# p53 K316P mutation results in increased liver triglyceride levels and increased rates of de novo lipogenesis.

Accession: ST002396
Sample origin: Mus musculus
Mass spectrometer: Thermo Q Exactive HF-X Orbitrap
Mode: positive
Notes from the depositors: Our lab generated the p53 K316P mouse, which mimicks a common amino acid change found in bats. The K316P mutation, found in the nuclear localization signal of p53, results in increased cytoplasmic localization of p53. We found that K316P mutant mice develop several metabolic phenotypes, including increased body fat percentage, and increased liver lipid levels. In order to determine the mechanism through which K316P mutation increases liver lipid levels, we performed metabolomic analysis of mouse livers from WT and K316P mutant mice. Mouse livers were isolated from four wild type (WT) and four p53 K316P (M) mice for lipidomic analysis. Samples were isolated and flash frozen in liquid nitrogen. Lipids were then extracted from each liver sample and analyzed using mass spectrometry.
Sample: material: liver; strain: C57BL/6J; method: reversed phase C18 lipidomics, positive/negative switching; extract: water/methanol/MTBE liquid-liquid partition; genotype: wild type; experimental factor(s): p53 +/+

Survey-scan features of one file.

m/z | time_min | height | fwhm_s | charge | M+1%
637.3410 | 4.77 | 2.4e6 | 14 | 1 | 34
1073.7516 | 4.77 | 1.3e6 | 10 | 1 | 62
223.2055 | 4.77 | 9.0e5 | 13 | - | -
218.7219 | 4.77 | 6.0e5 | 23 | - | -
361.2528 | 4.77 | 5.5e5 | 16 | - | -
354.2085 | 4.77 | 5.2e5 | 13 | - | -
288.2872 | 4.80 | 1.3e7 | 30 | 1 | 18
653.2827 | 4.80 | 4.0e6 | 17 | 1 | 48
1005.6881 | 4.80 | 1.4e6 | 6 | - | -
205.1951 | 4.80 | 6.9e5 | 19 | - | -
591.5084 | 4.80 | 6.5e5 | 54 | - | -
832.6359 | 4.80 | 5.4e5 | 48 | - | -
590.4977 | 4.80 | 5.2e5 | 24 | - | -
550.3867 | 4.82 | 6.4e6 | 16 | 1 | 34
569.5595 | 4.82 | 1.2e6 | 31 | - | -
433.3790 | 4.82 | 9.9e5 | 39 | - | -
1136.8618 | 4.82 | 7.3e5 | 61 | - | -
786.6331 | 4.82 | 7.1e5 | 30 | - | -
1310.9854 | 4.82 | 5.6e5 | 31 | - | -
1020.7776 | 4.82 | 5.5e5 | 36 | - | -
768.6222 | 4.84 | 2.0e6 | 29 | - | -
459.3553 | 4.84 | 1.0e6 | 18 | - | -
619.3111 | 4.84 | 6.5e5 | 19 | - | -
730.5675 | 4.84 | 5.2e5 | 11 | - | -
603.4734 | 4.87 | 6.7e5 | 19 | - | -
615.4783 | 4.87 | 6.3e5 | 21 | - | -
964.7141 | 4.87 | 6.0e5 | 34 | 1 | 49
766.6111 | 4.89 | 6.4e5 | 26 | - | -
611.4760 | 4.91 | 2.7e6 | 13 | 1 | 33
740.5910 | 4.91 | 6.6e5 | 13 | - | -
447.3559 | 4.91 | 5.6e5 | 9 | - | -
754.6070 | 4.94 | 1.0e6 | 25 | - | -
482.3242 | 4.96 | 1.9e7 | 16 | 1 | 26
617.5226 | 4.96 | 1.4e7 | 17 | 1 | 35
341.3050 | 4.96 | 5.6e6 | 17 | 1 | 23
504.3061 | 4.96 | 2.9e6 | 14 | 1 | 26
636.5169 | 4.96 | 1.8e6 | 14 | - | -
526.2883 | 4.96 | 1.6e6 | 13 | 1 | 25
310.3104 | 4.96 | 1.1e6 | 19 | 1 | 28
963.6411 | 4.96 | 1.0e6 | 9 | 1 | 45
464.3138 | 4.96 | 9.9e5 | 14 | - | -
756.6220 | 4.96 | 9.8e5 | 37 | 1 | 57
633.4914 | 4.96 | 9.2e5 | 31 | - | -
632.5070 | 4.96 | 8.7e5 | 31 | - | -
298.2741 | 4.96 | 7.3e5 | 32 | - | -
437.1935 | 4.96 | 5.9e5 | 36 | 1 | 35
1078.8212 | 4.96 | 5.7e5 | 38 | - | -
1194.9037 | 4.96 | 5.2e5 | 81 | - | -
615.5073 | 4.99 | 6.2e6 | 43 | 1 | 29
308.2948 | 4.99 | 2.2e6 | 15 | 1 | 16
613.4916 | 4.99 | 1.6e6 | 62 | - | -
461.2637 | 4.99 | 7.7e5 | 13 | - | -
291.2682 | 4.99 | 6.7e5 | 18 | - | -
589.5663 | 4.99 | 6.3e5 | 11 | 1 | 40
536.2433 | 4.99 | 6.3e5 | 11 | - | -
629.4866 | 5.01 | 3.1e6 | 47 | 1 | 35
296.2947 | 5.01 | 2.5e6 | 15 | 1 | 21
770.6371 | 5.01 | 1.7e6 | 22 | 1 | 50
388.3939 | 5.01 | 1.5e6 | 219 | - | -
614.4742 | 5.01 | 1.4e6 | 40 | - | -
270.2792 | 5.04 | 3.0e7 | 15 | 1 | 19
473.3716 | 5.04 | 5.4e6 | 17 | 1 | 31
637.3056 | 5.04 | 4.9e6 | 19 | 1 | 37
551.5512 | 5.04 | 3.1e6 | 15 | 1 | 37
418.3293 | 5.04 | 2.3e6 | 25 | - | -
918.5770 | 5.04 | 8.9e5 | 17 | 1 | 61
654.3323 | 5.04 | 8.2e5 | 18 | 1 | 30
276.1571 | 5.04 | 7.3e5 | 29 | - | -
460.3763 | 5.04 | 7.0e5 | 24 | - | -
700.3140 | 5.04 | 6.2e5 | 11 | - | -
302.2456 | 5.04 | 5.9e5 | 23 | - | -
604.4917 | 5.04 | 5.4e5 | 19 | - | -
597.4968 | 5.04 | 5.2e5 | 19 | - | -
451.3898 | 5.06 | 9.3e5 | 18 | 1 | 42
769.6263 | 5.06 | 8.9e5 | 39 | - | -
420.3835 | 5.06 | 5.3e5 | 26 | - | -
602.4755 | 5.06 | 5.2e5 | 36 | - | -
386.3259 | 5.08 | 5.6e5 | 14 | - | -
419.3326 | 5.14 | 5.5e5 | 28 | - | -
324.3262 | 5.31 | 6.5e5 | 84 | - | -
487.3876 | 5.31 | 5.5e5 | 18 | 1 | 36
462.3924 | 5.33 | 6.1e5 | 16 | 1 | 42
296.2950 | 5.37 | 2.7e6 | 18 | 1 | 22
310.3105 | 5.37 | 1.1e6 | 14 | 1 | 17
510.3925 | 5.42 | 2.1e6 | 13 | 1 | 33
578.5157 | 5.42 | 7.2e5 | 55 | - | -
538.3874 | 5.44 | 1.3e7 | 15 | 1 | 31
560.3691 | 5.46 | 5.2e5 | 17 | 1 | 37
645.4616 | 5.48 | 7.3e5 | 53 | - | -
635.4852 | 5.53 | 7.0e5 | 50 | - | -
489.3135 | 5.72 | 6.2e5 | 13 | 1 | 26
634.4802 | 5.74 | 1.3e6 | 38 | - | -
659.4823 | 5.74 | 5.3e5 | 47 | - | -
632.4640 | 5.75 | 1.4e6 | 34 | 1 | 34
456.4051 | 5.77 | 6.2e6 | 15 | 1 | 30
482.4209 | 5.77 | 3.6e6 | 14 | 1 | 31
577.5231 | 5.79 | 2.4e6 | 5 | - | -
900.8010 | 5.79 | 1.6e6 | 8 | 1 | 53
898.7859 | 5.79 | 1.2e6 | 8 | 1 | 61
902.8162 | 5.79 | 1.2e6 | 8 | 1 | 64
604.5377 | 5.79 | 8.0e5 | 9 | - | -
879.7415 | 5.79 | 7.3e5 | 13 | 1 | 58
758.5682 | 5.79 | 6.8e5 | 5 | - | -
573.4881 | 5.79 | 5.9e5 | 8 | - | -
881.7561 | 5.79 | 5.5e5 | 6 | - | -
595.5125 | 5.86 | 6.9e5 | 27 | - | -
618.5057 | 5.88 | 1.2e7 | 40 | 1 | 40
560.5041 | 5.88 | 7.3e6 | 24 | 1 | 42
617.4946 | 5.88 | 4.7e6 | 35 | - | -
250.1779 | 5.88 | 8.4e5 | 131 | - | -
432.3451 | 5.90 | 1.9e6 | 16 | 1 | 27
1168.8520 | 5.92 | 5.8e5 | 34 | 1 | 66
616.4906 | 5.95 | 1.2e7 | 35 | - | -
576.4989 | 5.95 | 6.7e6 | 20 | 1 | 37
329.1673 | 5.95 | 1.6e6 | 7 | - | -
594.5099 | 5.95 | 1.5e6 | 26 | - | -
401.3415 | 5.95 | 9.6e5 | 10 | 1 | 26
904.6934 | 5.95 | 8.6e5 | 60 | - | -
832.6366 | 5.95 | 6.3e5 | 80 | 1 | 47
1124.8258 | 5.95 | 6.1e5 | 36 | 1 | 65
1008.7416 | 5.95 | 5.9e5 | 83 | - | -
773.6006 | 5.95 | 5.3e5 | 37 | - | -
507.3658 | 5.97 | 2.6e6 | 15 | 1 | 29
312.3623 | 5.97 | 1.9e6 | 14 | 1 | 25
790.5574 | 5.97 | 1.4e6 | 25 | 1 | 60
467.3728 | 5.97 | 1.0e6 | 15 | 1 | 22
313.2735 | 5.97 | 6.8e5 | 24 | - | -
1080.7974 | 5.97 | 6.8e5 | 44 | - | -
325.3211 | 6.00 | 3.3e6 | 11 | 1 | 26
344.3522 | 6.00 | 2.1e6 | 11 | 1 | 28
290.3029 | 6.00 | 1.5e6 | 11 | 1 | 20
306.2766 | 6.00 | 1.2e6 | 11 | - | -
331.3294 | 6.00 | 1.0e6 | 12 | - | -
788.6114 | 6.00 | 9.4e5 | 71 | 1 | 43
920.6886 | 6.00 | 6.3e5 | 101 | - | -
964.7137 | 6.00 | 5.3e5 | 137 | - | -
573.5909 | 6.00 | 5.1e5 | 11 | 1 | 49
567.5824 | 6.02 | 1.0e7 | 11 | 1 | 42
593.5980 | 6.02 | 2.9e6 | 9 | 1 | 42
992.7470 | 6.02 | 7.3e5 | 55 | - | -
703.5079 | 6.02 | 6.7e5 | 59 | 2 | 82
316.3185 | 6.04 | 1.0e6 | 11 | 1 | 25
293.2839 | 6.04 | 8.0e5 | 12 | 1 | 23
392.2876 | 6.04 | 7.1e5 | 13 | - | -
838.5590 | 6.04 | 6.1e5 | 28 | - | -
332.2924 | 6.06 | 8.1e5 | 11 | - | -
1036.7733 | 6.06 | 7.1e5 | 47 | 1 | 59
681.9967 | 6.06 | 6.0e5 | 59 | - | -
310.3103 | 6.08 | 1.3e7 | 12 | 1 | 21
787.6172 | 6.08 | 9.7e5 | 33 | - | -
533.3813 | 6.08 | 7.1e5 | 22 | - | -
817.5459 | 6.08 | 6.1e5 | 12 | - | -
342.3729 | 6.11 | 1.3e6 | 13 | 1 | 25
619.6135 | 6.11 | 9.2e5 | 6 | 1 | 41
413.2662 | 6.13 | 1.6e7 | 12 | 1 | 25
391.2842 | 6.13 | 2.5e6 | 13 | - | -
574.3842 | 6.13 | 1.8e6 | 12 | 1 | 32
429.2402 | 6.13 | 1.4e6 | 9 | 1 | 32
578.4183 | 6.13 | 1.3e6 | 13 | 1 | 46
454.2927 | 6.13 | 6.6e5 | 10 | 1 | 33
788.5441 | 6.15 | 1.3e6 | 31 | - | -
659.4822 | 6.15 | 5.9e5 | 76 | 1 | 37
725.5211 | 6.19 | 5.9e5 | 60 | 2 | 79
621.3109 | 6.26 | 1.4e7 | 13 | 1 | 36
643.2928 | 6.26 | 5.4e6 | 13 | 1 | 37
722.4312 | 6.26 | 4.7e6 | 13 | 1 | 46
708.4156 | 6.26 | 4.0e6 | 13 | 1 | 42
659.2666 | 6.26 | 1.7e6 | 13 | 1 | 33
565.2482 | 6.26 | 1.7e6 | 12 | 1 | 35
681.3667 | 6.26 | 1.5e6 | 12 | 1 | 36
684.3194 | 6.26 | 1.3e6 | 13 | 1 | 34
312.3261 | 6.26 | 9.1e5 | 12 | 1 | 24
665.3484 | 6.26 | 7.9e5 | 12 | 1 | 31
638.3372 | 6.26 | 7.6e5 | 12 | 1 | 37
509.1857 | 6.26 | 6.6e5 | 12 | - | -
336.3263 | 6.33 | 1.0e6 | 13 | - | -
597.4970 | 6.35 | 7.1e5 | 36 | - | -
789.5470 | 6.35 | 5.8e5 | 32 | - | -
298.3106 | 6.36 | 7.0e5 | 18 | - | -
637.4682 | 6.39 | 6.2e5 | 88 | - | -
814.5582 | 6.41 | 5.1e5 | 36 | 1 | 50
618.5286 | 6.43 | 2.5e6 | 18 | 1 | 23
633.4959 | 6.43 | 6.4e5 | 17 | 1 | 37
446.3608 | 6.46 | 2.1e6 | 24 | 1 | 28
1124.8257 | 6.50 | 5.6e5 | 93 | - | -
368.4253 | 6.54 | 1.5e7 | 56 | 1 | 27
480.2783 | 6.60 | 1.7e6 | 14 | 1 | 30
462.2675 | 6.60 | 9.0e5 | 15 | 1 | 33
1036.7732 | 6.60 | 7.4e5 | 87 | - | -
782.4981 | 6.60 | 5.7e5 | 8 | 1 | 45
677.4612 | 6.60 | 5.4e5 | 14 | 1 | 37
473.3189 | 6.62 | 8.1e5 | 10 | 1 | 29
352.3576 | 6.64 | 2.8e6 | 10 | 1 | 24
955.5704 | 6.69 | 8.6e5 | 12 | 1 | 53
934.6393 | 6.69 | 5.6e5 | 12 | 1 | 71
298.3108 | 6.71 | 5.9e5 | 12 | - | -
538.4239 | 6.77 | 1.2e6 | 10 | 1 | 30
599.5122 | 6.77 | 1.2e6 | 92 | 1 | 38
838.4775 | 6.79 | 2.2e6 | 11 | 1 | 55
822.5037 | 6.79 | 1.4e6 | 11 | 1 | 54
